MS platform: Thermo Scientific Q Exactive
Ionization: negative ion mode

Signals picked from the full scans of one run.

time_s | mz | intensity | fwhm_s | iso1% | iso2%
134 | 390.250 | 2.7e5 | 5 | - | -
134 | 387.276 | 2.6e5 | 7 | - | -
134 | 171.012 | 2.5e5 | 3 | - | -
134 | 353.343 | 2.0e5 | 4 | - | -
134 | 368.362 | 1.6e5 | 4 | - | -
134 | 197.045 | 1.3e5 | 1 | - | -
134 | 243.197 | 8.4e5 | 4 | - | -
134 | 325.311 | 8.2e5 | 7 | 24 | -
134 | 451.379 | 7.3e5 | 7 | 36 | -
134 | 217.108 | 2.7e5 | 4 | - | -
134 | 507.405 | 2.3e5 | 5 | - | -
134 | 76.970 | 1.5e5 | 23 | - | -
134 | 385.114 | 1.5e5 | 13 | - | -
135 | 295.192 | 2.4e5 | 3 | - | -
135 | 449.364 | 1.9e5 | 5 | - | -
135 | 565.448 | 1.9e5 | 4 | - | -
135 | 328.258 | 8.6e5 | 4 | - | -
135 | 509.421 | 7.3e5 | 6 | 40 | -
135 | 407.317 | 6.3e5 | 5 | - | -
135 | 356.253 | 3.3e5 | 5 | - | -
135 | 401.291 | 3.0e5 | 5 | - | -
135 | 379.322 | 3.0e5 | 5 | - | -
135 | 255.051 | 2.9e5 | 10 | - | -
135 | 337.311 | 2.5e5 | 4 | - | -
135 | 344.216 | 1.8e5 | 2 | - | -
135 | 521.385 | 1.6e5 | 3 | - | -
135 | 156.996 | 5.4e5 | 4 | - | -
135 | 313.093 | 5.4e5 | 8 | - | -
135 | 344.244 | 3.7e5 | 5 | - | -
135 | 309.280 | 3.1e5 | 6 | - | -
135 | 301.202 | 2.4e5 | 3 | - | -
136 | 493.390 | 4.9e5 | 7 | 43 | -
136 | 215.093 | 4.2e5 | 10 | - | -
136 | 424.352 | 3.4e5 | 4 | - | -
136 | 191.071 | 3.0e5 | 3 | - | -
136 | 276.073 | 2.8e5 | 4 | - | -
136 | 253.145 | 1.8e5 | 5 | - | -
136 | 481.390 | 5.6e5 | 6 | - | -
136 | 187.061 | 5.5e5 | 6 | - | -
136 | 507.369 | 2.5e5 | 4 | - | -
136 | 495.406 | 3.0e5 | 8 | - | -
136 | 412.315 | 2.8e5 | 3 | - | -
136 | 270.143 | 2.4e5 | 4 | - | -
137 | 469.390 | 7.6e5 | 5 | 30 | -
137 | 284.117 | 7.2e5 | 2 | - | -
137 | 509.385 | 6.2e5 | 5 | 42 | -
137 | 455.374 | 5.2e5 | 7 | - | -
137 | 523.400 | 4.8e5 | 6 | - | -
137 | 465.358 | 4.7e5 | 7 | - | -
137 | 483.406 | 3.9e5 | 5 | - | -
137 | 295.264 | 3.4e5 | 3 | - | -
137 | 400.279 | 2.9e5 | 7 | - | -
137 | 289.093 | 2.7e5 | 5 | - | -
137 | 553.375 | 2.5e5 | 2 | - | -
137 | 493.353 | 2.4e5 | 4 | - | -
137 | 261.076 | 4.9e5 | 5 | - | -
137 | 375.034 | 4.2e5 | 3 | - | -
137 | 495.442 | 3.6e5 | 4 | - | -
137 | 381.156 | 3.4e5 | 6 | - | -
137 | 565.521 | 3.1e5 | 2 | - | -
137 | 309.098 | 3.0e5 | 11 | - | -
137 | 393.301 | 3.0e5 | 4 | - | -
137 | 479.374 | 2.9e5 | 6 | - | -
137 | 421.332 | 2.8e5 | 5 | - | -
137 | 329.270 | 6.4e5 | 6 | - | -
137 | 511.400 | 4.7e5 | 6 | - | -
137 | 383.135 | 4.2e5 | 12 | - | -
137 | 429.177 | 3.3e5 | 6 | - | -
137 | 370.305 | 3.1e5 | 3 | - | -
137 | 509.348 | 3.1e5 | 7 | - | -
137 | 427.161 | 2.7e5 | 5 | - | -
137 | 449.327 | 2.6e5 | 4 | - | -
137 | 509.457 | 2.5e5 | 4 | - | -
137 | 311.078 | 2.5e5 | 11 | - | -
137 | 319.241 | 2.1e5 | 2 | - | -
137 | 481.426 | 2.9e5 | 6 | - | -
138 | 231.051 | 7.9e5 | 8 | - | -
138 | 439.380 | 7.5e5 | 7 | - | -
138 | 266.104 | 7.1e5 | 5 | - | -
138 | 379.285 | 6.9e5 | 6 | - | -
138 | 337.275 | 6.8e5 | 6 | - | -
138 | 253.072 | 6.0e5 | 7 | - | -
138 | 437.327 | 5.7e5 | 6 | - | -
138 | 273.062 | 4.7e5 | 8 | - | -
138 | 453.323 | 4.7e5 | 9 | - | -
138 | 345.228 | 4.6e5 | 6 | - | -
138 | 388.156 | 4.2e5 | 7 | - | -
138 | 407.280 | 3.7e5 | 6 | - | -
138 | 215.020 | 3.7e5 | 4 | - | -
138 | 286.102 | 3.6e5 | 3 | - | -
138 | 273.171 | 3.6e5 | 7 | - | -
138 | 469.244 | 3.4e5 | 4 | - | -
138 | 495.369 | 3.3e5 | 7 | - | -
138 | 541.374 | 3.0e5 | 3 | - | -
138 | 397.150 | 2.9e5 | 11 | - | -
138 | 537.489 | 2.9e5 | 7 | - | -
138 | 229.035 | 2.6e5 | 11 | - | -
138 | 481.353 | 7.9e5 | 8 | - | -
138 | 383.317 | 6.8e5 | 6 | - | -
138 | 453.359 | 6.4e5 | 8 | - | -
138 | 465.322 | 5.1e5 | 7 | - | -
138 | 369.337 | 4.7e5 | 6 | - | -
138 | 495.333 | 4.4e5 | 9 | - | -
138 | 471.260 | 4.1e5 | 3 | - | -
138 | 499.328 | 4.0e5 | 4 | - | -
138 | 383.354 | 3.9e5 | 5 | - | -
138 | 287.078 | 3.8e5 | 13 | - | -
138 | 537.380 | 3.8e5 | 4 | - | -
138 | 359.244 | 3.7e5 | 6 | - | -
138 | 451.307 | 3.6e5 | 6 | - | -
138 | 452.347 | 3.5e5 | 5 | - | -
138 | 355.104 | 3.3e5 | 8 | - | -
138 | 334.188 | 3.2e5 | 3 | - | -
138 | 121.031 | 3.1e5 | 13 | - | -
138 | 380.255 | 3.0e5 | 4 | - | -
138 | 351.290 | 2.6e5 | 3 | - | -
138 | 453.249 | 2.6e5 | 4 | - | -
138 | 317.250 | 5.2e5 | 5 | - | -
138 | 185.082 | 4.3e5 | 5 | - | -
138 | 409.260 | 3.8e5 | 13 | - | -
138 | 479.338 | 2.8e5 | 5 | - | -
138 | 424.315 | 2.8e5 | 5 | - | -
138 | 513.343 | 2.6e5 | 3 | - | -
139 | 157.087 | 7.2e5 | 6 | - | -
139 | 525.416 | 4.6e5 | 9 | - | -
139 | 341.088 | 3.6e5 | 5 | - | -
139 | 173.082 | 6.8e5 | 6 | - | -
139 | 483.369 | 6.1e5 | 10 | - | -
139 | 301.239 | 5.8e5 | 6 | - | -
139 | 199.025 | 5.1e5 | 5 | - | -
139 | 401.145 | 3.2e5 | 7 | - | -
139 | 417.177 | 3.1e5 | 4 | - | -
139 | 199.134 | 2.7e5 | 6 | - | -
139 | 337.129 | 2.4e5 | 3 | - | -
139 | 469.354 | 8.0e5 | 7 | - | -
139 | 256.104 | 7.8e5 | 3 | - | -
139 | 249.150 | 5.0e5 | 5 | - | -
139 | 433.332 | 3.9e5 | 4 | - | -
139 | 443.192 | 3.4e5 | 6 | - | -
139 | 539.359 | 3.2e5 | 6 | - | -
139 | 367.140 | 3.0e5 | 6 | - | -
140 | 453.395 | 8.5e5 | 5 | - | -
140 | 919.562 | 6.9e5 | 4 | - | -
140 | 345.119 | 3.9e5 | 9 | - | -
140 | 331.104 | 3.7e5 | 9 | - | -
140 | 348.203 | 3.5e5 | 3 | - | -
140 | 267.233 | 3.4e5 | 5 | - | -
140 | 185.046 | 3.1e5 | 2 | - | -
140 | 295.082 | 2.7e5 | 6 | - | -
140 | 325.093 | 3.9e5 | 15 | - | -
140 | 295.155 | 3.9e5 | 6 | - | -
140 | 481.317 | 3.8e5 | 11 | - | -
140 | 345.192 | 3.1e5 | 4 | - | -
140 | 393.265 | 2.6e5 | 2 | - | -
140 | 355.322 | 5.1e5 | 6 | - | -
140 | 351.254 | 4.1e5 | 6 | - | -
140 | 426.295 | 3.2e5 | 6 | - | -
140 | 146.966 | 3.0e5 | 5 | - | -
141 | 299.223 | 6.3e5 | 13 | - | -
141 | 293.139 | 5.8e5 | 6 | - | -
141 | 485.349 | 4.5e5 | 10 | - | -
141 | 499.364 | 4.4e5 | 13 | - | -
141 | 437.291 | 4.2e5 | 9 | - | -
141 | 467.410 | 3.5e5 | 4 | - | -
141 | 440.310 | 2.4e5 | 4 | - | -
141 | 892.534 | 7.2e5 | 4 | - | -
141 | 166.051 | 6.0e5 | 5 | - | -
141 | 183.066 | 5.4e5 | 9 | - | -
141 | 307.119 | 4.2e5 | 10 | - | -
141 | 277.181 | 4.1e5 | 3 | - | -
141 | 302.169 | 3.2e5 | 6 | - | -
141 | 259.155 | 7.8e5 | 6 | - | -
141 | 441.359 | 7.8e5 | 6 | - | -
141 | 303.233 | 4.9e5 | 5 | - | -
141 | 743.194 | 3.4e5 | 6 | 76 | -
141 | 370.268 | 3.4e5 | 8 | - | -
141 | 225.186 | 3.1e5 | 4 | - | -
141 | 111.045 | 3.1e5 | 1 | - | -
141 | 461.240 | 2.4e5 | 3 | - | -
141 | 245.139 | 8.6e5 | 6 | - | -
141 | 395.280 | 6.7e5 | 8 | - | -
141 | 273.207 | 5.6e5 | 5 | - | -
141 | 200.012 | 3.7e5 | 4 | - | -
141 | 746.166 | 3.6e5 | 4 | - | -
141 | 553.483 | 2.6e5 | 2 | - | -
142 | 250.145 | 4.3e5 | 11 | - | -
142 | 167.071 | 3.6e5 | 6 | - | -
142 | 431.229 | 3.1e5 | 6 | - | -
142 | 443.265 | 2.8e5 | 3 | - | -
142 | 201.041 | 2.7e5 | 3 | - | -
142 | 309.244 | 5.3e5 | 6 | - | -
142 | 669.175 | 3.3e5 | 6 | - | -
142 | 694.728 | 2.5e5 | 4 | - | -
142 | 300.117 | 2.4e5 | 2 | - | -
142 | 423.275 | 6.1e5 | 10 | - | -
142 | 314.206 | 5.0e5 | 9 | - | -
142 | 265.108 | 4.4e5 | 5 | - | -
142 | 239.201 | 3.6e5 | 8 | - | -
142 | 327.291 | 3.4e5 | 4 | - | -
143 | 294.179 | 3.0e5 | 4 | - | -
